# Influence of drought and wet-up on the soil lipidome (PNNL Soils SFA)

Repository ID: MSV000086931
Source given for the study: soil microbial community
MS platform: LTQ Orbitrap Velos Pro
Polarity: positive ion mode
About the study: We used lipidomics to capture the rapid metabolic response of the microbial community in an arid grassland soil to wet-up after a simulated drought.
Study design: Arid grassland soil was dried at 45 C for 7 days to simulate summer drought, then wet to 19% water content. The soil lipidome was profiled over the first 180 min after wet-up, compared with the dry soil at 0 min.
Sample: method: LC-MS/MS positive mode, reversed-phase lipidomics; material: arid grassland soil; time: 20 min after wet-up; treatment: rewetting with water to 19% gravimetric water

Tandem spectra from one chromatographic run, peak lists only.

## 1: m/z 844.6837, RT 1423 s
115.853 (6)
184.073 (100)
184.128 (6)
185.076 (12)
212.834 (7)
230.903 (6)
254.925 (6)
258.181 (6)
311.841 (6)
319.140 (6)
466.050 (8)
471.493 (7)
539.256 (12)
549.245 (12)
566.239 (8)
567.255 (33)
664.624 (15)
683.602 (7)
712.917 (6)
810.894 (6)
827.205 (7)
844.692 (12)

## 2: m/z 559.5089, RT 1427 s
331.285 (100)
349.331 (6)
540.727 (2)
541.564 (8)

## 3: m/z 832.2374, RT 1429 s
147.065 (18)
149.044 (23)
184.073 (8)
207.032 (11)
221.084 (53)
225.042 (12)
239.094 (10)
266.998 (17)
281.050 (56)
285.009 (13)
295.102 (2)
299.061 (22)
326.965 (8)
341.017 (32)
344.975 (5)
355.069 (100)
359.027 (12)
400.983 (14)
415.035 (22)
429.087 (5)

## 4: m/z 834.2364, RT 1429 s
147.065 (25)
149.044 (34)
207.031 (12)
221.084 (69)
222.084 (17)
223.080 (14)
225.042 (14)
266.998 (17)
281.050 (59)
282.051 (20)
283.048 (21)
285.008 (15)
299.061 (24)
341.016 (27)
342.016 (14)
343.014 (17)
355.069 (100)
356.069 (49)
357.066 (58)
402.982 (11)
415.036 (14)
417.033 (16)

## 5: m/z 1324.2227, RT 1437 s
664.866 (7)
665.683 (15)
913.056 (5)
948.090 (7)
965.883 (15)
1027.977 (4)
1031.016 (4)
1045.711 (13)
1046.733 (6)
1248.116 (22)
1255.828 (5)
1262.237 (4)
1266.173 (50)
1269.992 (8)
1281.142 (4)
1288.197 (16)
1289.150 (4)
1292.204 (10)
1293.016 (5)
1306.066 (100)
1307.071 (39)
1308.956 (4)

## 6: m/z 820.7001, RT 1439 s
236.125 (2)
500.472 (4)
510.480 (32)
528.500 (100)
529.500 (4)
556.518 (7)
784.798 (2)
802.785 (30)
803.701 (2)

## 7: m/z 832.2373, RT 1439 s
147.065 (15)
149.044 (22)
184.073 (54)
185.075 (3)
207.032 (9)
221.084 (48)
225.042 (13)
239.094 (10)
266.998 (13)
281.050 (51)
285.008 (13)
295.103 (4)
299.061 (20)
326.963 (6)
341.016 (29)
344.975 (5)
355.069 (100)
359.027 (10)
400.983 (12)
415.035 (22)
429.089 (6)
553.269 (4)

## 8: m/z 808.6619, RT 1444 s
262.212 (6)
384.399 (2)
616.615 (5)
628.628 (100)
629.321 (3)
630.638 (14)
646.611 (29)
790.736 (18)

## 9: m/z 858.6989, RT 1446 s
184.043 (4)
382.377 (2)
559.501 (2)
561.530 (3)
571.425 (3)
580.189 (7)
581.288 (2)
678.759 (2)
695.784 (2)
696.686 (100)
800.731 (3)
812.788 (3)
822.668 (8)
823.744 (3)
826.776 (3)
830.845 (2)
840.724 (68)
841.682 (11)

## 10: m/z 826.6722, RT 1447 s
183.998 (20)
543.615 (2)
548.361 (3)
549.432 (6)
572.587 (5)
646.816 (2)
664.623 (7)
766.729 (3)
780.807 (3)
782.816 (2)
790.717 (9)
791.794 (2)
794.762 (3)
798.824 (4)
808.760 (100)
809.808 (14)

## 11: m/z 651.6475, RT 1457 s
102.137 (29)
218.066 (38)
251.859 (34)
263.250 (40)
264.267 (57)
266.263 (37)
272.222 (39)
280.263 (42)
282.280 (44)
285.725 (35)
327.336 (47)
334.960 (37)
362.970 (34)
489.413 (39)
501.314 (34)
632.677 (57)
633.597 (100)

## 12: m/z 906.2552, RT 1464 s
147.065 (24)
149.044 (30)
184.073 (4)
207.032 (22)
221.084 (75)
225.042 (21)
239.094 (13)
266.998 (18)
281.050 (57)
285.009 (15)
295.102 (5)
299.061 (21)
324.985 (3)
326.965 (8)
341.017 (99)
344.976 (5)
355.069 (100)
359.027 (38)
400.984 (18)
415.036 (18)
429.087 (32)
475.002 (4)

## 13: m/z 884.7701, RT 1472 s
299.188 (5)
317.241 (4)
340.342 (24)
352.219 (5)
370.220 (30)
386.337 (3)
565.510 (2)
586.645 (2)
589.547 (4)
591.457 (3)
614.553 (4)
632.655 (2)
638.528 (3)
848.763 (12)
866.763 (100)
867.763 (7)

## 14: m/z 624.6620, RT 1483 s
267.281 (17)
268.287 (17)
269.303 (4)
296.341 (8)
300.334 (33)
323.368 (24)
324.373 (33)
325.389 (8)
356.404 (39)
357.406 (3)
368.425 (3)
588.750 (7)
592.567 (3)
606.694 (100)
607.751 (3)

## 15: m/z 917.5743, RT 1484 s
465.226 (2)
477.262 (3)
480.250 (6)
503.243 (21)
520.246 (5)
521.253 (16)
547.231 (8)
551.263 (3)
552.272 (29)
565.243 (49)
579.258 (100)
580.266 (16)
606.246 (21)
607.253 (51)
639.279 (87)
799.549 (17)
843.538 (6)
857.556 (3)
858.563 (7)
885.550 (30)
917.575 (13)

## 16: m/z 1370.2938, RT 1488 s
377.221 (5)
517.628 (6)
596.438 (6)
667.954 (7)
809.610 (10)
821.501 (10)
822.522 (5)
823.528 (16)
884.697 (5)
941.756 (8)
1047.922 (6)
1075.849 (7)
1113.757 (6)
1116.693 (6)
1224.197 (6)
1308.604 (6)
1327.119 (7)
1334.139 (14)
1338.372 (14)
1352.052 (70)
1353.028 (43)
1370.309 (100)

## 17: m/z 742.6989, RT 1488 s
441.439 (2)
475.398 (2)
486.452 (5)
678.780 (3)
679.753 (3)
683.776 (5)
684.736 (15)
696.821 (2)
697.766 (3)
705.867 (3)
706.672 (7)
707.699 (4)
710.683 (4)
723.726 (50)
724.686 (100)
725.663 (22)

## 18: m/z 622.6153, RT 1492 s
95.085 (2)
109.101 (2)
267.267 (100)
295.298 (5)
296.330 (2)
300.324 (3)
310.310 (2)
312.325 (8)
323.330 (91)
352.394 (2)
356.389 (3)
594.644 (3)
604.648 (3)

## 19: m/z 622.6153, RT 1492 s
267.199 (75)
295.271 (5)
300.274 (7)
312.289 (7)
323.324 (100)
338.305 (2)
356.431 (12)
408.429 (3)
593.688 (2)
594.713 (4)
604.645 (70)
605.589 (4)

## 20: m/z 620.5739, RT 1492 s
149.130 (5)
163.153 (8)
203.190 (7)
217.188 (5)
252.271 (8)
253.305 (9)
265.200 (19)
296.319 (6)
321.313 (15)
322.311 (7)
338.421 (5)
340.423 (9)
354.337 (7)
378.447 (10)
382.389 (8)
385.354 (6)
397.474 (6)
438.490 (6)
590.721 (6)
592.676 (100)
602.611 (57)
603.620 (44)

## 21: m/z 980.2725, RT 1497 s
147.065 (36)
149.044 (49)
207.032 (28)
209.011 (4)
221.084 (86)
225.042 (30)
239.094 (16)
266.998 (21)
281.050 (100)
285.009 (17)
295.102 (4)
299.061 (39)
324.985 (4)
326.965 (14)
341.017 (96)
344.975 (8)
355.069 (71)
359.027 (38)
400.984 (15)
415.035 (37)
429.087 (17)
475.001 (7)

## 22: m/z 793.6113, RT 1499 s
197.061 (10)
233.164 (3)
337.303 (3)
339.320 (3)
355.208 (11)
527.540 (4)
601.571 (4)
609.614 (5)
641.602 (3)
669.688 (4)
683.633 (3)
697.582 (4)
711.605 (5)
723.586 (3)
729.745 (6)
737.751 (4)
743.601 (10)
751.557 (3)
757.834 (5)
761.709 (23)
775.756 (100)
776.357 (3)

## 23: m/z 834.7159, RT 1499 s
545.468 (5)
547.485 (7)
563.486 (14)
567.479 (3)
569.485 (5)
798.835 (6)
799.769 (7)
816.827 (100)
817.698 (18)

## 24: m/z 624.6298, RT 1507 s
300.362 (10)
356.441 (12)
606.680 (100)
607.423 (3)

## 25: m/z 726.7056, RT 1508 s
95.925 (7)
109.101 (21)
149.024 (9)
154.916 (10)
264.266 (17)
265.251 (11)
269.059 (9)
282.280 (24)
300.294 (11)
318.922 (8)
328.171 (11)
363.264 (10)
364.357 (11)
382.243 (8)
432.353 (11)
664.606 (11)
690.669 (29)
708.617 (100)
708.676 (82)

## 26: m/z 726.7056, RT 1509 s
668.683 (14)
670.663 (3)
680.702 (3)
689.677 (3)
690.713 (7)
691.823 (2)
694.650 (3)
707.723 (29)
708.729 (100)
709.685 (14)
726.713 (61)

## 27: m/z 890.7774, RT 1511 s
259.181 (4)
573.558 (5)
575.555 (7)
592.521 (4)
593.536 (4)
594.469 (4)
595.574 (8)
596.496 (17)
597.484 (19)
598.587 (9)
599.541 (8)
601.553 (4)
612.299 (5)
749.778 (3)
762.884 (5)
846.920 (3)
854.822 (9)
855.716 (33)
858.686 (3)
871.939 (3)
872.833 (100)
873.732 (65)

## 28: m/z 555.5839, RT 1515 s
149.043 (15)
163.067 (19)
165.167 (9)
177.116 (11)
275.274 (12)
289.231 (51)
303.241 (74)
317.362 (19)
319.294 (13)
331.334 (27)
333.353 (18)
359.320 (100)
373.381 (49)
387.453 (19)
401.436 (28)
429.402 (24)
459.563 (11)
473.521 (19)
485.491 (13)
499.475 (21)
537.441 (24)
555.578 (54)

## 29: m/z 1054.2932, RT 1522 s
105.135 (8)
145.016 (8)
147.065 (32)
149.044 (39)
207.032 (30)
221.084 (85)
225.042 (31)
239.094 (20)
266.998 (19)
281.050 (100)
285.010 (16)
299.062 (23)
316.340 (8)
326.965 (11)
341.017 (70)
355.069 (96)
359.026 (22)
415.034 (29)
429.084 (10)
483.315 (8)
956.629 (8)
960.141 (8)

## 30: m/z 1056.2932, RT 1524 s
340.935 (9)
355.126 (39)
356.151 (15)
357.167 (11)
425.319 (7)
429.081 (12)
430.133 (13)
431.123 (26)
505.217 (8)
705.616 (8)
745.721 (10)
778.470 (10)
804.937 (7)
812.669 (8)
928.223 (11)
999.787 (12)
1019.926 (11)
1021.035 (10)
1024.340 (20)
1037.935 (79)
1038.962 (100)
1039.979 (9)

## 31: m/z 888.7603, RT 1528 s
335.279 (3)
567.495 (14)
569.492 (30)
571.566 (3)
589.556 (66)
590.822 (3)
591.530 (78)
593.409 (31)
595.497 (37)
597.500 (7)
601.541 (26)
617.596 (4)
619.463 (5)
621.504 (6)
830.808 (4)
846.830 (5)
852.705 (8)
853.762 (12)
870.734 (68)
871.684 (100)
872.438 (3)
888.758 (44)

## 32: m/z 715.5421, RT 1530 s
187.111 (4)
225.155 (4)
227.138 (7)
509.367 (2)
523.457 (2)
529.510 (7)
537.331 (2)
541.519 (4)
565.483 (3)
577.474 (2)
579.536 (2)
591.480 (4)
605.482 (2)
619.624 (2)
633.520 (4)
657.613 (2)
659.567 (5)
678.753 (6)
679.776 (5)
696.745 (100)
697.723 (71)
698.635 (3)

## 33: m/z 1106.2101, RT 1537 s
296.329 (2)
297.333 (3)
552.606 (48)
553.609 (100)
554.612 (46)

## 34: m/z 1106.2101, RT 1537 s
552.741 (54)
553.683 (100)
554.636 (50)

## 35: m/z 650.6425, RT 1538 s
95.085 (2)
109.101 (2)
266.283 (5)
284.294 (9)
295.299 (34)
298.273 (2)
300.289 (2)
322.346 (8)
323.330 (35)
340.356 (100)
351.361 (3)
384.382 (4)
632.632 (16)
650.635 (65)

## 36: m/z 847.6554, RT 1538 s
567.459 (3)
569.505 (2)
581.447 (5)
593.449 (2)
621.542 (2)
635.486 (4)
689.580 (11)
691.680 (2)
801.826 (2)
811.787 (8)
815.728 (2)
819.753 (3)
829.032 (10)
829.823 (100)
830.724 (8)

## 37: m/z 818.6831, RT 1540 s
95.085 (7)
97.100 (3)
109.100 (5)
111.116 (2)
123.116 (3)
184.073 (9)
264.270 (2)
266.284 (2)
284.293 (2)
294.314 (9)
298.308 (2)
326.341 (48)
344.351 (17)
475.447 (4)
763.640 (4)
768.756 (25)
782.774 (2)
786.768 (70)
800.784 (100)

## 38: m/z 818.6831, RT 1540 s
782.655 (2)
786.816 (25)
800.843 (100)
801.805 (3)

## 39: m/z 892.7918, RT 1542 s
575.557 (5)
593.568 (2)
594.494 (6)
595.500 (11)
596.534 (22)
597.518 (24)
598.506 (16)
599.542 (15)
600.552 (6)
601.648 (7)
613.295 (2)
805.642 (2)
856.825 (4)
857.787 (15)
860.927 (3)
874.833 (45)
875.748 (100)

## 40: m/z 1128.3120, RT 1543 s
248.968 (7)
250.945 (7)
264.894 (7)
266.989 (10)
280.971 (15)
282.025 (14)
324.962 (7)
340.904 (41)
341.990 (18)
354.969 (72)
356.076 (29)
415.162 (7)
429.167 (100)
430.160 (39)
503.029 (31)
504.263 (33)
682.589 (7)
851.496 (7)
872.904 (7)
1093.045 (10)
1111.135 (46)
1111.945 (63)

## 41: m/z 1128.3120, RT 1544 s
267.005 (8)
269.134 (3)
281.049 (19)
324.981 (6)
341.033 (16)
355.011 (65)
359.022 (4)
427.492 (3)
429.031 (100)
503.140 (26)
552.536 (3)
651.190 (3)
698.584 (3)
850.721 (3)
851.987 (3)
1084.268 (5)
1085.090 (3)
1092.028 (6)
1092.948 (8)
1095.955 (5)
1110.021 (38)
1111.008 (32)

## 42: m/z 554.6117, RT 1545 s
283.318 (1)
296.330 (12)
297.334 (18)
298.337 (5)
300.325 (1)
301.328 (2)
535.599 (8)
536.603 (5)
554.613 (100)

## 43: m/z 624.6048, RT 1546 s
163.089 (6)
177.167 (5)
191.116 (7)
205.199 (4)
259.196 (4)
273.286 (3)
296.283 (5)
341.412 (4)
352.432 (7)
387.475 (7)
389.427 (5)
401.432 (5)
410.390 (24)
415.389 (8)
429.492 (4)
457.480 (10)
483.489 (7)
497.328 (4)
511.529 (4)
525.559 (15)
606.761 (50)
607.677 (100)

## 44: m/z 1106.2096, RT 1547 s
296.330 (3)
297.332 (3)
552.606 (51)
553.610 (100)
554.613 (50)

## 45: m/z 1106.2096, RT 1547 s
552.690 (53)
553.667 (100)
554.653 (54)

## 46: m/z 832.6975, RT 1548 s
548.644 (2)
550.586 (2)
566.487 (2)
575.515 (2)
576.614 (5)
578.581 (2)
726.764 (3)
796.829 (6)
797.676 (2)
800.832 (5)
814.827 (100)
815.791 (7)

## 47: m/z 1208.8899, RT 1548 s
552.664 (3)
664.618 (8)
754.698 (2)
780.446 (2)
786.708 (2)
835.851 (29)
853.766 (7)
927.865 (3)
930.743 (3)
966.733 (2)
1133.021 (3)
1141.126 (3)
1150.885 (3)
1162.085 (3)
1165.021 (4)
1172.899 (12)
1176.542 (3)
1177.398 (3)
1181.026 (2)
1190.998 (100)
1191.948 (10)
1200.402 (2)

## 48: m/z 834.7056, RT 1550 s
798.874 (3)
802.829 (9)
816.825 (100)
817.763 (6)

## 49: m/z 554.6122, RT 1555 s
296.330 (9)
297.334 (14)
298.337 (4)
300.325 (1)
301.329 (2)
535.599 (7)
536.603 (4)
554.613 (100)

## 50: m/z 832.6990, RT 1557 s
109.100 (27)
161.159 (12)
184.073 (40)
215.883 (13)
242.248 (26)
251.074 (11)
272.257 (21)
296.330 (28)
355.340 (13)
435.169 (10)
436.225 (11)
475.999 (12)
553.276 (21)
554.282 (28)
555.957 (11)
739.591 (13)
796.814 (22)
814.807 (100)

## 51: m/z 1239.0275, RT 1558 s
379.263 (10)
397.378 (6)
411.295 (16)
577.452 (6)
595.584 (4)
609.378 (12)
694.648 (12)
793.837 (7)
807.591 (6)
811.650 (4)
1022.982 (3)
1023.844 (6)
1108.949 (4)
1178.255 (3)
1181.014 (4)
1193.172 (3)
1194.395 (3)
1203.036 (12)
1207.124 (5)
1220.978 (87)
1221.961 (22)
1239.021 (100)

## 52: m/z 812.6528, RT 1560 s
534.261 (37)
535.269 (100)

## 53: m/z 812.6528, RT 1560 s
534.424 (15)
535.290 (100)
535.986 (3)

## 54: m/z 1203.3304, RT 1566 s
281.000 (44)
282.058 (15)
325.048 (15)
341.048 (38)
342.002 (24)
342.853 (14)
355.093 (77)
355.942 (29)
356.955 (23)
416.955 (18)
429.043 (100)
430.005 (48)
431.107 (31)
503.164 (34)
504.045 (15)
505.081 (24)
552.621 (11)
761.782 (11)
959.507 (15)
1161.100 (14)
1185.901 (72)
1186.830 (84)

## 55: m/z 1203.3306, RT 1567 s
281.102 (29)
296.182 (9)
325.027 (11)
341.099 (44)
355.166 (57)
356.106 (33)
416.136 (10)
429.050 (100)
430.134 (47)
503.195 (33)
504.114 (31)
612.548 (7)
738.854 (10)
757.719 (9)
792.948 (7)
925.706 (9)
957.774 (7)
1158.976 (17)
1167.599 (22)
1170.224 (7)
1185.100 (67)
1185.990 (49)

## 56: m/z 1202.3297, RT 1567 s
267.027 (6)
280.927 (46)
295.043 (5)
324.994 (18)
326.973 (7)
340.971 (34)
355.005 (58)
358.828 (7)
415.067 (6)
429.016 (100)
502.507 (5)
503.161 (46)
923.741 (7)
924.712 (5)
935.645 (5)
1141.962 (7)
1144.264 (5)
1166.079 (7)
1166.968 (10)
1170.487 (11)
1183.955 (65)
1185.022 (43)

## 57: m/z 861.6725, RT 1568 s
197.031 (6)
355.205 (7)
555.474 (3)
575.408 (3)
577.466 (3)
595.474 (6)
677.711 (3)
711.637 (3)
737.729 (3)
751.549 (3)
779.694 (3)
797.681 (6)
803.661 (3)
811.728 (7)
815.837 (3)
819.820 (3)
825.761 (13)
829.707 (18)
833.793 (4)
843.205 (18)
843.868 (100)
844.812 (5)

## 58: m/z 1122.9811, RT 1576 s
526.340 (3)
540.541 (3)
566.545 (3)
646.676 (3)
678.960 (4)
712.456 (3)
813.288 (3)
816.277 (5)
844.620 (4)
866.788 (6)
882.026 (3)
940.128 (3)
971.175 (5)
983.694 (3)
1072.946 (3)
1074.673 (3)
1079.880 (3)
1087.151 (11)
1088.091 (9)
1095.183 (3)
1104.991 (100)
1105.928 (18)

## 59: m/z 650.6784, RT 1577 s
267.223 (4)
295.273 (73)
323.327 (100)
328.317 (15)
351.403 (9)
356.357 (14)
618.593 (11)
632.571 (12)
633.589 (4)
650.686 (33)

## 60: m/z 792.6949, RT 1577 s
109.101 (4)
247.096 (4)
259.096 (4)
362.379 (4)
374.377 (21)
375.362 (4)
378.371 (5)
392.388 (46)
410.398 (21)
424.378 (7)
428.407 (4)
519.440 (8)
520.443 (28)
521.445 (36)
525.393 (4)
526.398 (7)
548.474 (12)
549.477 (18)
738.712 (4)
756.721 (27)
774.732 (100)
792.684 (41)
